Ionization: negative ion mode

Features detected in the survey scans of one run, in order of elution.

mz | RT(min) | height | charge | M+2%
138.009 | 1.87 | 3.2e0 | - | -
816.121 | 1.88 | 1.7e1 | - | -
817.144 | 1.88 | 8.1e0 | - | -
766.237 | 1.89 | 2.7e1 | - | -
578.032 | 1.89 | 2.2e1 | - | -
351.122 | 1.89 | 1.9e1 | - | -
180.065 | 1.89 | 3.9e1 | - | -
309.121 | 1.89 | 2.1e1 | - | -
117.019 | 1.89 | 1.7e1 | - | -
709.099 | 1.90 | 4.7e1 | - | -
631.167 | 1.90 | 3.8e1 | - | -
635.097 | 1.90 | 3.0e1 | - | -
633.119 | 1.90 | 2.8e1 | - | -
651.086 | 1.90 | 1.8e1 | - | -
497.105 | 1.90 | 1.0e1 | - | -
667.054 | 1.91 | 3.5e1 | - | -
156.892 | 1.91 | 5.1e0 | - | -
669.179 | 1.92 | 2.7e1 | - | -
406.065 | 1.92 | 1.5e1 | - | -
119.001 | 1.92 | 3.0e0 | - | -
103.919 | 1.93 | 9.1e0 | - | -
426.043 | 1.93 | 4.1e0 | - | -
1241.367 | 1.94 | 2.1e1 | - | -
152.894 | 1.94 | 1.1e1 | - | -
159.899 | 1.95 | 4.1e0 | - | -
102.951 | 1.95 | 1.2e1 | - | -
651.102 | 1.95 | 1.0e1 | - | -
206.963 | 1.95 | 6.8e0 | - | -
523.152 | 1.95 | 5.1e0 | - | -
178.049 | 1.96 | 2.3e1 | - | -
765.190 | 1.97 | 1.6e1 | - | -
620.003 | 1.97 | 8.3e0 | - | -
646.175 | 1.99 | 3.4e1 | - | -
130.085 | 1.99 | 2.0e1 | - | -
260.026 | 1.99 | 1.9e1 | - | -
229.018 | 1.99 | 8.1e0 | - | -
113.021 | 1.99 | 5.1e0 | - | -
1059.318 | 2.00 | 2.8e1 | - | -
341.105 | 2.00 | 1.3e1 | - | -
134.871 | 2.00 | 8.2e0 | - | -
